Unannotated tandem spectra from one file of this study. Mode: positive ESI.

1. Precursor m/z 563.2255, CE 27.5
79.0552 21
91.0548 32
105.0704 36
117.0702 22
129.0705 20
131.0854 26
141.0522 46
173.0971 27
239.0679 210
241.1046 999
242.1085 34
271.1303 74
345.1669 481
363.1203 419

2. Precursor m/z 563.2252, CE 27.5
81.0342 39
91.0549 24
95.0502 32
95.0867 24
97.0856 22
105.0703 21
111.0806 22
119.0856 27
163.0393 25
239.0680 390
315.1943 116
363.1199 999
364.1232 49
563.2244 589

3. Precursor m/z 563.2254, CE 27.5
163.0389 80
211.8451 21
255.0625 244
255.0859 29
315.1920 24
347.1253 999
348.1284 39
477.2443 72
519.2570 218
563.2299 931

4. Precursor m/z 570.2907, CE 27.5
91.0547 33
107.0496 46
136.0520 59
137.0595 27
147.0802 43
151.0753 999
163.0750 29
165.0908 76
177.0907 70
204.0657 25
217.1222 42
340.1668 119
355.1900 241
373.2007 30

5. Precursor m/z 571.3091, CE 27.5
69.8793 59
85.0291 20
94.0097 19
135.0443 34
163.0389 59
185.8199 21
289.0510 25
323.1613 76
323.2565 43
337.7318 22
485.3071 56
527.2210 67
527.3164 244
571.3060 999

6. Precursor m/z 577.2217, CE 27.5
169.0648 36
205.1010 48
233.0964 59
261.0910 66
279.1012 999
280.1047 40
281.1167 52
393.1464 40
485.1747 69
503.1849 187
513.1708 48
531.1833 130
559.2120 341
577.2209 246

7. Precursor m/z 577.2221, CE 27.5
205.1014 31
209.0952 45
233.0959 54
261.0909 65
279.1013 999
280.1047 40
281.1178 30
393.1472 40
485.1758 65
503.1856 170
531.2111 123
541.2005 32
559.2111 378
577.2217 277

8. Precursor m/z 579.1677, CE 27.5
137.0602 5
175.0366 22
201.0158 28
211.0277 6
221.0430 9
237.0074 5
237.0724 16
365.0862 9
381.0580 83
399.0690 54
517.1127 5
561.1002 37
579.1711 999

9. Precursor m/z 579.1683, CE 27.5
70.0660 8
92.0784 7
118.9124 6
128.9884 7
175.0379 8
235.0398 6
280.8698 7
313.1813 10
381.0588 27
399.0698 18
561.1580 34
579.1689 999

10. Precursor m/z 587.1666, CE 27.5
119.0191 84
131.0190 83
143.0189 140
155.0188 769
161.0294 102
173.0295 999
185.0295 210
197.0296 52
203.0401 64
245.0504 842
257.0498 86
305.0715 767
347.0821 128
407.1030 493

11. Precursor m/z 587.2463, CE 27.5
69.0992 110
69.1033 130
105.0705 45
158.0712 39
173.0967 39
204.0338 39
231.7994 39
232.7921 39
339.2506 110
379.0991 104
501.3025 182
543.2378 58
543.3141 999
544.3196 52

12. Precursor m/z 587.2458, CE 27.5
379.1003 13
587.2452 999

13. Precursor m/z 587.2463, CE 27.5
120.0105 5
163.0391 8
262.1815 5
317.0646 5
379.0982 8
438.9494 5
543.3176 6
565.9253 5
587.2449 999

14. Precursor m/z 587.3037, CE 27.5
121.0654 5
145.0285 5
163.0393 18
199.8674 5
278.0759 5
351.2141 15
425.2511 11
459.1884 6
516.0598 5
576.9260 5
587.3035 999

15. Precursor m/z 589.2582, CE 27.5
206.1091 36
207.0805 21
221.1326 35
234.1035 66
235.0752 65
249.1270 173
252.0773 91
262.0985 56
266.0928 55
277.1221 225
280.1084 52
295.1325 999
296.1360 35

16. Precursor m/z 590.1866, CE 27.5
107.0132 47
109.0287 49
137.0233 604
163.0394 54
230.0937 40
274.0830 118
305.0800 43
306.0876 108
307.0606 39
321.0760 40
336.0998 40
337.1066 47
411.1072 999
412.1099 63

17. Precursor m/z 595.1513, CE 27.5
301.0849 279
317.0555 999
317.1125 120

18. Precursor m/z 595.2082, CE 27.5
104.1073 30
299.0671 33
319.1299 999
320.1333 36

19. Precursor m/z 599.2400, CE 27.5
57.0707 33
89.0602 31
281.1161 48
301.0830 991
302.0884 41
305.1149 204
317.1144 672
321.1456 894
322.1496 32
342.1098 31
358.1449 34
362.1712 25
420.2276 30
599.2410 999

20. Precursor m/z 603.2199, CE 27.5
100.1217 6
224.2086 6
224.9466 6
229.1014 5
376.1122 6
377.1218 8
603.2192 999

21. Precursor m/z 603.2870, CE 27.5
154.9005 32
188.1375 40
277.0872 57
321.1248 999
347.8615 35
511.3479 36
571.1724 44

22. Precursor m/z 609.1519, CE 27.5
91.0577 24
137.8233 21
214.7977 21
287.1999 29
315.0626 812
316.0655 46
317.0782 999
496.6914 20

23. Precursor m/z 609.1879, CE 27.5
301.0831 999
302.0866 40
331.0941 44

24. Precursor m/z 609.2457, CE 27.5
59.0612 149
60.0564 48
73.0473 30
91.0579 60
115.9936 26
163.0396 29
239.0683 287
239.0921 53
308.8141 28
355.0707 71
409.1404 999
410.1454 33
468.4377 28
609.2446 450

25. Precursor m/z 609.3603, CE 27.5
91.0580 11
223.0943 8
261.0950 5
285.0098 5
355.0703 12
409.2537 17
509.3080 60
510.3115 5
609.3601 999

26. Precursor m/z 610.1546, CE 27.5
89.0391 96
91.0585 22
117.0337 238
126.0107 37
145.0284 524
149.0597 78
163.0391 22
177.0546 999
178.0583 22
207.0432 27
355.0702 23

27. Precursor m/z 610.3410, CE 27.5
56.9657 229
73.0475 187
91.0579 417
98.9758 751
116.9861 567
134.9965 376
285.0096 175
355.0693 343
509.2939 163
525.3248 164
527.3030 532
543.3362 543
569.3124 265
587.3250 999

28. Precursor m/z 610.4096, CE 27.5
73.0475 553
88.0761 120
91.0579 999
114.0733 127
167.0552 238
239.0952 275
268.9774 173
285.0085 358
299.0618 300
302.3046 705
355.0703 782
356.0711 151
409.7039 92
582.3401 170

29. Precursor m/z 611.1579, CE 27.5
73.0476 22
91.0579 85
185.0421 210
205.0469 146
221.0418 109
251.0522 31
355.0692 28
356.0692 31
383.0945 999
384.0984 33

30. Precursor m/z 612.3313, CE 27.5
91.0578 46
221.0957 41
237.0915 46
238.0990 49
239.1065 65
251.1425 95
252.1142 55
264.1145 161
279.1379 999
281.1533 584
297.1483 242
299.1629 84
301.0842 125
302.0868 139

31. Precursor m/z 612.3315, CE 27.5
222.1036 55
236.0832 66
237.0906 59
238.0986 75
239.1063 65
249.0909 58
250.0983 60
251.1434 61
252.1139 89
264.1142 169
266.1305 68
279.1376 977
281.1533 999
297.1481 153

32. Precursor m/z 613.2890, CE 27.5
56.9656 338
98.9757 748
112.9912 258
116.9861 409
131.0016 407
134.9965 157
149.0121 418
158.9963 331
177.0069 467
275.0433 186
293.0539 663
317.1784 999
335.1889 356
553.2682 741

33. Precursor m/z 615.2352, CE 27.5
305.1147 308
327.0906 40
333.1095 999
335.1518 31
345.1011 20
374.1381 24

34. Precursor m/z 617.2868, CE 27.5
89.0606 47
264.1144 26
279.1388 76
297.1477 38
303.1385 34
304.1430 32
306.1219 96
318.1222 35
319.1305 215
321.1479 42
335.1263 55
336.1331 141
337.1401 59
617.2872 999

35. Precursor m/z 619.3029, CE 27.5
283.0191 20
321.1457 999
322.1487 41
362.1724 25

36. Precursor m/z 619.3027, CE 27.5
321.1456 999
322.1491 31
362.1721 23

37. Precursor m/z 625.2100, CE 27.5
70.9492 7
92.9358 9
94.0423 8
151.0754 14
163.0389 12
166.9053 7
178.9007 8
204.2136 8
395.1299 31
607.2668 12
625.2086 999

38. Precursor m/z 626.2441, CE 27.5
79.0549 22
106.0655 999
117.0548 22
123.0441 22
127.0390 24
137.0597 58
163.0386 21
192.0807 31
220.0753 30
238.0859 102
270.1127 24

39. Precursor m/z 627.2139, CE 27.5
69.0152 24
70.0475 46
124.0244 21
214.0586 22
317.8825 22
333.0881 999
333.1283 49
333.1722 46
334.0902 28
351.1814 56
504.8056 27
614.7087 27

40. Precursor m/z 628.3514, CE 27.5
56.9655 110
86.0971 103
98.9759 118
116.9859 100
184.0732 204
497.2930 89
515.3039 217
527.3019 88
531.2997 176
533.3154 302
545.3130 152
587.3243 999
605.3353 950
628.3561 198

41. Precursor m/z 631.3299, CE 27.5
265.0971 9
339.1331 40
365.2649 11
367.1301 11
383.2750 40
399.1561 20
476.2190 21
527.3182 15
545.3286 45
569.3282 31
587.3392 258
588.3463 23
613.3182 21
631.3291 999

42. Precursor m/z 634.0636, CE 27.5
163.0391 615
212.9841 557
223.0751 631
224.9841 771
234.9685 640
252.9782 999
295.0045 512
322.9998 584
338.9945 725
350.9946 849
369.0053 683
412.9949 506
503.0422 581
547.0318 880

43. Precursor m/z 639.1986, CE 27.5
233.0965 21
301.0841 25
331.0936 999
332.0972 27
361.0924 58
372.1206 36
379.1011 81

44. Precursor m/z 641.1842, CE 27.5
70.0131 7
85.0290 8
97.0288 9
141.0189 7
163.0393 13
165.0906 9
181.0488 10
205.1220 12
299.2005 13
393.2223 12
399.2708 8
414.6701 8
428.9504 10
641.1831 999

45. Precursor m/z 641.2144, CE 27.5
303.0987 999
304.1024 39
361.1041 94

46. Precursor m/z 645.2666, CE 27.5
70.0554 69
104.1074 53
104.9571 21
174.0114 22
298.9856 24
337.1046 999
338.1077 40
347.1253 479
422.2447 30
619.1605 25
627.2007 39
645.2607 651

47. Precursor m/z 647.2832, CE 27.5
69.0833 130
105.0703 25
119.0862 25
239.0677 222
339.1212 106
447.1777 999
448.1803 52
501.2562 22
647.2812 345

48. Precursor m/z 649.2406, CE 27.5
335.0481 26
335.0887 626
336.0936 48
337.1407 999
338.1426 41
378.1681 25
452.0533 20

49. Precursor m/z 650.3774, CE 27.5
73.0474 66
77.0059 219
89.0601 169
91.0579 136
95.0163 880
118.0319 56
121.0316 89
145.0677 159
147.0470 999
165.0576 177
189.0943 99
191.0732 314
235.0995 89
239.0946 145

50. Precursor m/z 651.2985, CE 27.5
433.1822 63
451.1937 999
452.1976 45
651.3011 50

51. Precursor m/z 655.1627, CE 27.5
56.9656 286
98.9758 487
116.9862 427
134.9965 281
190.0775 144
205.1009 204
233.0959 468
261.0909 999
299.0582 114
325.0747 106
353.0695 167
377.0689 456
395.0799 977
418.0959 137

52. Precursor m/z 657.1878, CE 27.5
61.9771 29
68.9371 27
69.0676 28
78.0822 28
85.9738 28
149.0229 32
237.9055 35
319.0721 999
319.1309 119
377.0771 51
519.0170 32
628.1437 33

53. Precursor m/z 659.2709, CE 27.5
136.0756 733
152.0705 766
204.0655 370
267.1127 379
279.1127 477
285.1230 659
297.1228 744
309.1223 326
337.1174 583
463.1730 500
464.1802 451
504.1761 999
536.2017 410
627.2439 887

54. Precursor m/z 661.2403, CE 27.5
70.0212 35
70.0246 42
215.0320 34
307.1297 311
321.2607 24
333.1095 903
334.1129 26
351.1201 999
351.1549 37
352.1238 23

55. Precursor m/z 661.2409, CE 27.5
54.0214 25
149.0237 48
193.0504 42
295.8152 31
319.0938 999
320.0972 51
365.1357 920
366.1383 42
406.1568 35
429.1208 59
473.1453 47
626.8478 31

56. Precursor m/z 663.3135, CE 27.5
125.0600 5
213.8828 5
228.8694 5
487.2399 6
550.3865 5
663.3131 999

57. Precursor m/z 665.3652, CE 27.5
91.0548 20
105.0703 22
145.1011 25
173.0964 20
217.1203 21
223.0938 186
271.1301 193
465.2607 999
466.2639 76
665.3637 41

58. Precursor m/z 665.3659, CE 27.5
185.0438 21
335.1250 999
336.1297 51
353.0931 33
353.1359 555
353.2294 559
353.2731 29
354.1389 41
410.1302 38
411.1385 25

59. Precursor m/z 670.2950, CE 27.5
371.0938 25
387.1259 22
388.1315 18
403.1218 13
506.1546 28
522.1868 16
534.1882 15
554.1749 20
590.2469 25
621.2659 28
622.2720 28
639.2768 161
640.2828 17
670.2948 999

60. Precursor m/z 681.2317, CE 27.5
66.9042 25
67.0550 30
81.0705 37
110.0139 25
519.5806 31
605.2156 56
649.0960 35
649.2053 951
650.2131 74
681.2303 999
